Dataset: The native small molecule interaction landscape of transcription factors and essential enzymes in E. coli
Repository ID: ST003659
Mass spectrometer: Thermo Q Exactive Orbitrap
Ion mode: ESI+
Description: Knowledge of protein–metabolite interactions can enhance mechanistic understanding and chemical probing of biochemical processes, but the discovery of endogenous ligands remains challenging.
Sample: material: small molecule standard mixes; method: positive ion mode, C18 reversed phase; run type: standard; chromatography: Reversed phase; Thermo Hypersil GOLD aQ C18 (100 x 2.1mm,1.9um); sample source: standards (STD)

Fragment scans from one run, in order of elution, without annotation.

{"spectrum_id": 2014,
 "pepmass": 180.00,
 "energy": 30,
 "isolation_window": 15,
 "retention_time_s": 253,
 "productMz": [81.070, 93.070, 95.086, 105.070, 107.086, 119.086, 123.080, 133.101, 134.956, 143.085, 145.101, 150.951, 152.966, 157.101, 158.072, 173.096, 175.148, 179.106],
 "relInt": [27, 21, 21, 39, 21, 31, 20, 31, 24, 21, 38, 38, 21, 22, 20, 100, 29, 28]}

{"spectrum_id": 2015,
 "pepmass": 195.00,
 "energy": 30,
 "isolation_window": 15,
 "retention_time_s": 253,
 "productMz": [81.070, 93.070, 95.086, 105.070, 107.086, 119.086, 121.065, 131.085, 133.101, 135.080, 145.101, 147.080, 149.096, 163.111, 173.096, 189.127, 191.106, 191.143],
 "relInt": [20, 27, 17, 41, 26, 49, 22, 28, 45, 20, 52, 16, 26, 17, 37, 46, 100, 20]}

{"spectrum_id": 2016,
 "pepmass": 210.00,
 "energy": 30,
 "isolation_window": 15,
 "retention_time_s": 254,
 "productMz": [71.050, 81.070, 93.070, 105.070, 107.086, 119.086, 131.049, 133.101, 139.112, 145.101, 149.096, 151.112, 152.115, 161.132, 203.143, 207.138, 209.097, 209.153],
 "relInt": [21, 14, 10, 14, 10, 11, 25, 13, 25, 29, 10, 100, 11, 9, 20, 25, 16, 18]}

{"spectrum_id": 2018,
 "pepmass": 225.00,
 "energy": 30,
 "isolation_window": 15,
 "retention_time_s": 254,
 "productMz": [93.070, 95.049, 105.070, 107.086, 135.117, 145.101, 163.112, 164.115, 173.096, 203.143, 221.153, 222.157],
 "relInt": [8, 4, 4, 7, 6, 21, 100, 13, 6, 8, 26, 5]}

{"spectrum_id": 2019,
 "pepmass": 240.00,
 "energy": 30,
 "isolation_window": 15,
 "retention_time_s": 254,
 "productMz": [57.071, 58.066, 81.070, 105.070, 133.101, 145.101, 151.112, 163.112, 173.096, 173.132, 191.143, 201.127, 203.143, 208.883, 209.153, 219.138, 226.893, 237.148],
 "relInt": [35, 54, 32, 32, 36, 47, 45, 55, 46, 34, 41, 49, 34, 33, 41, 65, 100, 43]}

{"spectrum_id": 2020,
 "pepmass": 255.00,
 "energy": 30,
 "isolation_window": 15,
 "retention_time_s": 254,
 "productMz": [71.050, 81.070, 93.070, 105.070, 107.086, 119.086, 123.080, 133.101, 145.101, 161.096, 163.112, 173.096, 189.127, 191.106, 203.143, 231.138, 249.148, 250.152],
 "relInt": [11, 13, 13, 18, 15, 13, 13, 11, 20, 12, 15, 19, 15, 39, 18, 26, 100, 19]}

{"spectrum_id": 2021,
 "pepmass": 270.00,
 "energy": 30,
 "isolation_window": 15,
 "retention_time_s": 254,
 "productMz": [91.055, 93.070, 105.070, 107.086, 119.086, 129.070, 133.101, 145.101, 149.096, 158.976, 160.973, 173.096, 189.127, 191.106, 230.073, 249.148, 265.143, 267.159],
 "relInt": [18, 11, 16, 16, 11, 18, 13, 18, 13, 100, 56, 12, 12, 13, 35, 15, 17, 20]}

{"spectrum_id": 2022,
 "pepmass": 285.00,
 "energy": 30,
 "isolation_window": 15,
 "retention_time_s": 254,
 "productMz": [58.066, 84.081, 86.097, 91.055, 105.070, 107.049, 117.070, 145.101, 162.970, 191.085, 198.037, 233.132, 278.190, 279.159, 279.193, 280.169, 281.174, 285.142],
 "relInt": [12, 11, 100, 28, 23, 19, 24, 8, 10, 8, 15, 17, 68, 8, 20, 44, 45, 11]}

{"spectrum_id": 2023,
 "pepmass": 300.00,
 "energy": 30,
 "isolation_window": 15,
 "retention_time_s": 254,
 "productMz": [57.071, 85.029, 91.055, 98.097, 99.100, 129.070, 158.976, 221.118, 275.038, 276.042, 293.082, 295.188],
 "relInt": [8, 7, 5, 100, 6, 11, 46, 8, 33, 4, 5, 5]}

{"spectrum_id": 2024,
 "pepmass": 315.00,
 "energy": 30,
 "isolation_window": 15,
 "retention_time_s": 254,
 "productMz": [57.071, 86.097, 93.070, 119.085, 145.101, 146.073, 147.081, 149.096, 153.054, 160.973, 163.111, 203.143, 209.117, 237.112, 255.123, 277.036, 277.088, 311.185],
 "relInt": [34, 27, 21, 21, 26, 34, 34, 22, 19, 48, 77, 38, 100, 100, 35, 24, 24, 30]}

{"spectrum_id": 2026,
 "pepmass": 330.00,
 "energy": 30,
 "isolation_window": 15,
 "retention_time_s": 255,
 "productMz": [70.066, 75.027, 93.037, 95.061, 109.045, 145.101, 149.096, 163.112, 192.118, 225.079, 243.090, 295.122, 311.050, 319.082, 323.116, 325.170, 325.292, 330.150],
 "relInt": [29, 20, 72, 23, 26, 21, 14, 71, 21, 18, 35, 17, 32, 31, 31, 36, 24, 100]}

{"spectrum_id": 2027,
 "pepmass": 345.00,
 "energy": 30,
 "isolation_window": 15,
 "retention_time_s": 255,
 "productMz": [72.938, 75.027, 77.042, 91.058, 93.037, 93.070, 142.979, 145.101, 146.073, 163.112, 241.052, 293.083, 311.094, 312.097, 321.078, 322.081, 329.322, 339.089],
 "relInt": [9, 11, 12, 11, 29, 9, 9, 16, 10, 49, 17, 43, 49, 12, 100, 22, 20, 27]}

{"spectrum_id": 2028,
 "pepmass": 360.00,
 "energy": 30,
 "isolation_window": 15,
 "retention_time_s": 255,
 "productMz": [54.035, 58.066, 68.050, 69.034, 72.081, 82.066, 94.066, 96.081, 97.029, 105.034, 107.049, 124.112, 142.122, 243.136, 339.089, 358.237, 359.240],
 "relInt": [9, 7, 4, 5, 17, 5, 4, 6, 11, 13, 5, 18, 21, 5, 5, 100, 28]}

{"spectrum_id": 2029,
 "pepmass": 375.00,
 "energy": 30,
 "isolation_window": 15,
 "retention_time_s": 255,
 "productMz": [58.066, 98.097, 99.100, 126.128, 127.131, 371.161, 372.164, 373.158],
 "relInt": [8, 91, 6, 100, 8, 88, 21, 12]}

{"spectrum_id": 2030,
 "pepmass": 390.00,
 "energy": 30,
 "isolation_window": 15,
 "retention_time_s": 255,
 "productMz": [72.081, 98.097, 112.112, 126.128, 140.143, 149.023, 166.078, 201.046, 203.043, 258.041, 293.083, 365.138, 366.141, 385.176, 386.180, 387.155, 388.158, 389.158],
 "relInt": [9, 60, 83, 37, 69, 10, 11, 49, 15, 10, 15, 43, 10, 63, 20, 100, 24, 20]}

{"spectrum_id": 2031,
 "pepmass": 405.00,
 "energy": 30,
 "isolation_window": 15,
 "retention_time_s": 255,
 "productMz": [93.070, 105.070, 107.086, 141.016, 145.101, 163.112, 191.118, 207.138, 221.154, 243.135, 261.146, 262.150, 289.141, 290.145, 361.162],
 "relInt": [4, 6, 6, 15, 15, 35, 21, 5, 4, 17, 100, 15, 28, 5, 6]}

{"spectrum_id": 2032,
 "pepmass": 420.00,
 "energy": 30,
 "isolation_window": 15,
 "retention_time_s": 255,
 "productMz": [57.071, 70.066, 71.086, 85.102, 91.055, 93.070, 98.097, 105.070, 109.101, 116.071, 119.086, 123.080, 145.101, 149.023, 163.111, 202.159, 321.078, 339.088],
 "relInt": [46, 46, 89, 50, 32, 19, 22, 20, 17, 28, 52, 18, 22, 100, 49, 26, 27, 26]}

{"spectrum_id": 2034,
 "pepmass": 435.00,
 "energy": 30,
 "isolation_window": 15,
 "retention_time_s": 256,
 "productMz": [70.066, 91.055, 105.070, 116.071, 149.096, 158.974, 163.112, 189.127, 207.091, 207.137, 251.037, 279.068, 293.081, 321.078, 322.082, 339.089, 340.091, 341.089],
 "relInt": [9, 8, 8, 8, 11, 7, 15, 21, 16, 12, 8, 11, 7, 65, 13, 100, 16, 9]}

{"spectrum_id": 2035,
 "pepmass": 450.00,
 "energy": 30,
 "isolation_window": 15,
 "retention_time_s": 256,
 "productMz": [57.071, 58.066, 59.061, 98.061, 98.097, 149.023, 154.050, 176.071, 285.092, 287.089, 293.082, 321.075, 428.133, 429.136, 445.161, 446.160, 448.155, 450.155],
 "relInt": [11, 11, 85, 16, 17, 21, 15, 13, 15, 11, 10, 13, 100, 23, 61, 16, 33, 29]}

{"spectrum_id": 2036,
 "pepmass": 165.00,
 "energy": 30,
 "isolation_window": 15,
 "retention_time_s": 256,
 "productMz": [81.070, 91.055, 93.070, 95.049, 104.964, 105.070, 107.086, 117.070, 119.086, 121.065, 121.101, 130.078, 135.117, 145.101, 146.104, 161.096, 163.112, 164.115],
 "relInt": [7, 6, 23, 7, 7, 18, 24, 7, 7, 6, 9, 8, 15, 70, 8, 7, 100, 12]}

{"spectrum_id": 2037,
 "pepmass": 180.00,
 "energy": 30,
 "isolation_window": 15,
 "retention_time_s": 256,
 "productMz": [79.022, 81.070, 95.086, 105.070, 107.086, 119.086, 123.080, 133.101, 134.956, 143.085, 145.101, 150.951, 152.966, 157.101, 168.961, 173.096, 175.148, 179.106],
 "relInt": [23, 26, 21, 38, 22, 36, 25, 32, 30, 22, 43, 48, 28, 25, 26, 100, 34, 30]}

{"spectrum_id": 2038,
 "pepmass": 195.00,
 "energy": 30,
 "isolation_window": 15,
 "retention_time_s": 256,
 "productMz": [81.070, 91.055, 93.070, 95.086, 105.070, 107.086, 119.086, 121.065, 121.101, 131.086, 133.101, 135.080, 145.101, 147.080, 149.096, 173.096, 189.127, 191.106],
 "relInt": [22, 16, 25, 17, 37, 22, 41, 20, 16, 22, 35, 17, 49, 16, 23, 33, 50, 100]}

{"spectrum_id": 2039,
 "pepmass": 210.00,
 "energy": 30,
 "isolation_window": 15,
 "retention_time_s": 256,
 "productMz": [71.050, 81.070, 93.070, 105.070, 107.086, 119.086, 131.049, 133.101, 139.112, 145.101, 149.096, 151.112, 152.115, 161.132, 203.143, 207.138, 209.096, 209.153],
 "relInt": [19, 16, 14, 18, 13, 15, 26, 15, 23, 41, 16, 100, 10, 15, 29, 39, 17, 24]}

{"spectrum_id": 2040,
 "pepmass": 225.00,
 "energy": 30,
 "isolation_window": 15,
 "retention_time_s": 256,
 "productMz": [93.070, 95.049, 105.070, 107.086, 135.117, 145.101, 163.112, 164.115, 173.096, 203.143, 221.153, 222.157],
 "relInt": [6, 5, 5, 6, 6, 20, 100, 14, 6, 7, 26, 4]}

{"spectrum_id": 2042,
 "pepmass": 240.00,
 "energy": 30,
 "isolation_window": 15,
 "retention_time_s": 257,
 "productMz": [57.071, 58.066, 72.081, 81.070, 95.086, 119.086, 133.101, 145.101, 151.112, 163.111, 173.096, 201.127, 208.883, 209.153, 219.138, 226.893, 229.122, 237.149],
 "relInt": [26, 52, 27, 23, 19, 19, 19, 26, 22, 24, 23, 23, 28, 20, 29, 100, 19, 19]}

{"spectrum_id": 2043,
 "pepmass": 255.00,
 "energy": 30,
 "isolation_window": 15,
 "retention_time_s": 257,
 "productMz": [71.050, 81.070, 93.070, 95.086, 105.070, 107.086, 119.086, 123.080, 145.101, 161.096, 163.112, 173.096, 189.128, 191.106, 203.143, 231.138, 249.148, 250.152],
 "relInt": [12, 14, 17, 13, 16, 17, 13, 16, 24, 14, 16, 24, 14, 38, 17, 27, 100, 18]}

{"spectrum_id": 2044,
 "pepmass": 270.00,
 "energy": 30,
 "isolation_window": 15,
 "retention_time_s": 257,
 "productMz": [57.071, 91.055, 107.086, 123.081, 129.070, 133.101, 145.101, 149.096, 158.976, 160.973, 173.096, 230.073, 231.076, 231.138, 232.069, 249.148, 265.143, 267.158],
 "relInt": [15, 15, 12, 11, 21, 12, 14, 11, 100, 63, 12, 67, 11, 12, 18, 15, 13, 19]}

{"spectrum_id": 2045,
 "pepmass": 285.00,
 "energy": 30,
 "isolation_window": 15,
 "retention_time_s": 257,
 "productMz": [58.066, 71.073, 84.081, 86.097, 91.055, 105.070, 107.049, 117.070, 162.970, 191.085, 198.037, 233.132, 235.112, 278.190, 279.193, 280.169, 281.173, 285.141],
 "relInt": [6, 6, 9, 100, 25, 20, 21, 19, 8, 10, 16, 16, 7, 56, 19, 47, 24, 15]}

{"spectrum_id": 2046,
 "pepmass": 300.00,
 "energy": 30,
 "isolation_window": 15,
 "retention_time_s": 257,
 "productMz": [57.071, 80.050, 85.029, 91.055, 98.097, 99.100, 129.070, 158.976, 218.868, 221.117, 275.039, 295.191],
 "relInt": [10, 5, 8, 4, 100, 6, 7, 32, 5, 9, 23, 6]}

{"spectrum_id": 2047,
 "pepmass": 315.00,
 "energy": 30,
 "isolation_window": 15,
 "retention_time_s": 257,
 "productMz": [57.071, 69.071, 86.097, 93.037, 111.044, 146.072, 147.080, 153.054, 160.973, 163.111, 209.117, 237.112, 255.123, 256.090, 277.035, 293.173, 311.184, 313.148],
 "relInt": [37, 18, 25, 20, 17, 16, 15, 21, 41, 36, 100, 86, 29, 15, 19, 15, 26, 27]}
